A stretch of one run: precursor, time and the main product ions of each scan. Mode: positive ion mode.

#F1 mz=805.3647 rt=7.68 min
| m/z | rel. int. |
|---|---|
| 803.355 | 100 |
| 805.355 | 99 |
| 678.252 | 45 |
| 676.254 | 43 |
| 677.259 | 15 |
| 692.272 | 12 |
| 679.261 | 11 |
| 690.271 | 9 |
| 234.107 | 9 |
| 352.052 | 9 |
| 693.269 | 6 |
| 680.258 | 6 |
| 691.273 | 5 |
| 353.071 | 4 |
| 226.952 | 4 |
| 421.297 | 4 |
| 361.207 | 4 |
| 354.047 | 4 |
| 554.341 | 4 |
| 216.925 | 3 |
| 204.144 | 3 |
| 417.312 | 3 |
| 678.367 | 3 |
| 154.082 | 3 |
| 575.333 | 3 |
| 745.304 | 3 |
| 385.130 | 3 |
| 447.125 | 3 |
| 658.387 | 3 |
| 143.002 | 3 |
| 349.181 | 3 |
| 408.363 | 3 |
| 491.259 | 3 |
| 573.311 | 3 |
| 392.224 | 3 |
| 399.293 | 3 |

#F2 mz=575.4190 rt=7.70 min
| m/z | rel. int. |
|---|---|
| 575.414 | 100 |
| 509.223 | 15 |
| 163.121 | 11 |
| 573.366 | 11 |
| 412.177 | 9 |
| 156.136 | 9 |
| 157.100 | 9 |
| 195.093 | 9 |
| 361.241 | 9 |
| 492.227 | 9 |
| 573.174 | 8 |
| 366.328 | 8 |
| 395.313 | 8 |
| 212.156 | 8 |
| 311.257 | 8 |
| 546.372 | 8 |
| 263.121 | 7 |
| 288.926 | 7 |
| 307.184 | 7 |
| 317.139 | 7 |
| 347.217 | 7 |
| 519.318 | 7 |
| 144.099 | 7 |
| 329.170 | 7 |
| 351.249 | 7 |
| 545.790 | 7 |
| 510.233 | 6 |

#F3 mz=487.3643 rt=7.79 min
| m/z | rel. int. |
|---|---|
| 487.359 | 100 |
| 484.345 | 13 |
| 420.285 | 10 |
| 384.771 | 10 |
| 180.012 | 9 |
| 308.172 | 8 |
| 441.725 | 8 |
| 485.335 | 8 |
| 360.051 | 7 |
| 133.100 | 7 |
| 179.068 | 7 |
| 199.193 | 7 |
| 239.033 | 7 |
| 257.141 | 7 |
| 391.657 | 7 |
| 266.207 | 7 |
| 413.354 | 7 |
| 463.908 | 7 |
| 480.237 | 7 |
| 329.286 | 7 |
| 332.116 | 7 |
| 143.026 | 6 |
| 422.297 | 6 |
| 352.164 | 6 |
| 333.140 | 6 |
| 119.086 | 6 |
| 485.394 | 6 |
| 421.291 | 6 |
| 402.272 | 4 |
| 484.229 | 4 |

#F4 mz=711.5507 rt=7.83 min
| m/z | rel. int. |
|---|---|
| 396.287 | 100 |
| 338.245 | 56 |
| 397.289 | 38 |
| 339.247 | 16 |
| 392.312 | 14 |
| 393.314 | 7 |
| 398.291 | 4 |
| 602.377 | 4 |
| 221.176 | 3 |
| 178.118 | 3 |
| 150.087 | 3 |
| 399.310 | 3 |
| 316.257 | 3 |
| 693.474 | 2 |
| 234.105 | 2 |

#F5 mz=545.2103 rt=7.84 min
| m/z | rel. int. |
|---|---|
| 545.204 | 100 |
| 330.147 | 6 |
| 498.494 | 5 |
| 430.334 | 4 |
| 319.208 | 3 |
| 348.208 | 3 |
| 332.149 | 3 |
| 382.323 | 3 |
| 136.046 | 3 |
| 177.121 | 3 |
| 319.137 | 3 |
| 383.230 | 3 |
| 441.704 | 3 |
| 233.110 | 3 |
| 530.398 | 3 |
| 345.265 | 3 |
| 396.291 | 3 |
| 397.763 | 3 |
| 317.113 | 3 |
| 171.042 | 3 |
| 272.245 | 3 |
| 510.225 | 3 |
| 372.283 | 3 |
| 187.073 | 3 |
| 543.338 | 2 |
| 537.745 | 2 |

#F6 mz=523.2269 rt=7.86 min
| m/z | rel. int. |
|---|---|
| 523.220 | 100 |
| 228.060 | 48 |
| 308.166 | 36 |
| 309.167 | 19 |
| 230.058 | 13 |
| 409.118 | 13 |
| 194.063 | 10 |
| 182.061 | 7 |
| 296.165 | 7 |
| 250.035 | 6 |
| 231.062 | 5 |
| 241.044 | 5 |
| 112.020 | 5 |
| 364.141 | 4 |
| 126.037 | 4 |
| 396.278 | 4 |
| 480.243 | 4 |
| 505.326 | 4 |
| 397.122 | 3 |
| 388.324 | 3 |
| 272.068 | 3 |
| 177.094 | 3 |
| 322.184 | 3 |
| 56.945 | 3 |
| 311.173 | 3 |
| 231.115 | 3 |
| 270.314 | 3 |
| 187.112 | 3 |
| 195.079 | 3 |
| 346.183 | 3 |
| 378.298 | 3 |
| 415.404 | 3 |
| 140.049 | 3 |
| 322.113 | 3 |
| 324.127 | 3 |
| 114.034 | 3 |

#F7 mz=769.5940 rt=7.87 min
| m/z | rel. int. |
|---|---|
| 396.286 | 100 |
| 397.290 | 25 |
| 392.314 | 15 |
| 262.177 | 11 |
| 393.318 | 7 |
| 398.301 | 7 |
| 263.181 | 3 |
| 375.303 | 2 |
| 765.488 | 2 |
| 401.331 | 2 |

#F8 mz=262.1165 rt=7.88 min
| m/z | rel. int. |
|---|---|
| 262.114 | 100 |
| 205.061 | 12 |
| 206.061 | 9 |
| 228.060 | 7 |
| 182.063 | 6 |
| 194.063 | 3 |
| 235.091 | 3 |
| 125.029 | 3 |
| 112.020 | 2 |
| 126.036 | 2 |
| 162.049 | 2 |
| 183.063 | 2 |
| 230.055 | 2 |
| 230.955 | 2 |
| 124.022 | 2 |
| 148.051 | 2 |
| 199.059 | 2 |
| 180.066 | 2 |
| 242.170 | 2 |
| 150.039 | 2 |
| 168.039 | 2 |
| 161.051 | 1 |
| 140.014 | 1 |
| 115.044 | 1 |
| 236.099 | 1 |
| 127.108 | 1 |
| 181.092 | 1 |
| 139.044 | 1 |
| 165.085 | 1 |
| 224.095 | 1 |
| 140.060 | 1 |
| 153.039 | 1 |
| 200.061 | 1 |

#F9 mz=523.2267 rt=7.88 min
| m/z | rel. int. |
|---|---|
| 523.219 | 100 |
| 308.167 | 67 |
| 228.059 | 62 |
| 229.066 | 15 |
| 309.172 | 13 |
| 305.668 | 12 |
| 231.061 | 10 |
| 123.144 | 10 |
| 282.176 | 10 |
| 311.265 | 9 |
| 93.070 | 9 |
| 182.065 | 9 |
| 272.176 | 9 |
| 311.138 | 9 |
| 520.288 | 9 |
| 158.077 | 9 |
| 240.130 | 9 |
| 273.172 | 9 |
| 177.058 | 9 |
| 194.057 | 9 |
| 192.080 | 9 |
| 353.218 | 9 |
| 296.164 | 8 |
| 521.380 | 8 |
| 503.445 | 8 |
| 201.173 | 8 |
| 245.072 | 8 |
| 397.113 | 8 |
| 481.363 | 8 |
| 176.057 | 7 |
| 169.062 | 7 |
| 218.058 | 7 |
| 273.070 | 7 |
| 325.214 | 7 |
| 344.726 | 7 |
| 369.673 | 7 |

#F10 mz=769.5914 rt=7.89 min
| m/z | rel. int. |
|---|---|
| 396.285 | 100 |
| 392.316 | 21 |
| 397.293 | 19 |
| 262.176 | 15 |
| 393.318 | 8 |
| 398.300 | 8 |
| 374.304 | 7 |
| 186.090 | 5 |
| 217.040 | 4 |
| 456.267 | 4 |
| 670.337 | 4 |
| 193.144 | 4 |
| 394.315 | 4 |
| 228.123 | 4 |
| 420.274 | 4 |
| 263.180 | 4 |
| 353.181 | 4 |
| 404.248 | 4 |
| 161.094 | 4 |
| 138.087 | 4 |
| 766.496 | 4 |
| 121.068 | 4 |
| 231.049 | 4 |
| 234.190 | 4 |
| 263.121 | 4 |
| 292.197 | 4 |
| 399.317 | 4 |
| 391.237 | 3 |
| 477.289 | 3 |
| 224.161 | 3 |
| 401.148 | 3 |
| 466.248 | 3 |
| 301.141 | 3 |
| 332.218 | 3 |
| 451.336 | 3 |
| 531.353 | 3 |

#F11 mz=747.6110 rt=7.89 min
| m/z | rel. int. |
|---|---|
| 374.303 | 100 |
| 745.518 | 32 |
| 375.311 | 24 |
| 396.288 | 22 |
| 744.514 | 17 |
| 743.507 | 14 |
| 376.257 | 13 |
| 378.326 | 12 |
| 371.144 | 11 |
| 376.321 | 11 |
| 377.256 | 11 |
| 138.090 | 9 |
| 745.356 | 9 |
| 249.020 | 8 |
| 590.897 | 8 |
| 121.066 | 8 |
| 301.124 | 8 |
| 467.545 | 8 |
| 395.164 | 8 |
| 122.071 | 8 |
| 262.179 | 8 |
| 465.346 | 8 |
| 499.807 | 8 |
| 697.475 | 8 |
| 175.111 | 7 |
| 372.184 | 7 |
| 386.163 | 7 |
| 123.078 | 7 |
| 328.085 | 7 |
| 337.240 | 7 |
| 348.209 | 7 |
| 693.853 | 7 |
| 368.244 | 7 |
| 375.201 | 7 |
| 384.272 | 7 |
| 423.185 | 7 |

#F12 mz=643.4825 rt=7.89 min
| m/z | rel. int. |
|---|---|
| 643.477 | 100 |
| 395.227 | 10 |
| 333.146 | 8 |
| 641.478 | 7 |
| 277.134 | 7 |
| 179.095 | 6 |
| 138.091 | 6 |
| 418.269 | 6 |
| 109.100 | 6 |
| 225.127 | 6 |
| 498.371 | 6 |
| 165.069 | 6 |
| 314.214 | 6 |
| 269.223 | 6 |
| 354.248 | 6 |
| 162.058 | 6 |
| 181.122 | 6 |
| 556.360 | 6 |
| 392.328 | 6 |
| 262.250 | 5 |
| 332.136 | 5 |
| 336.155 | 5 |
| 337.265 | 5 |
| 213.163 | 5 |
| 494.296 | 5 |
| 257.195 | 5 |
| 330.172 | 5 |
| 341.169 | 5 |
| 214.132 | 5 |
| 489.749 | 5 |
| 606.216 | 5 |
| 195.110 | 5 |
| 245.187 | 5 |
| 315.189 | 5 |
| 342.182 | 5 |
| 363.178 | 5 |

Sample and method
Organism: Cyanobacteria
Mass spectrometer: maXis
Preparation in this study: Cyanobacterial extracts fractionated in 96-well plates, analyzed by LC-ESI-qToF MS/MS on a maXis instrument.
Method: LC-ESI-qToF MS/MS, maXis
Dataset: Cyanobacteria
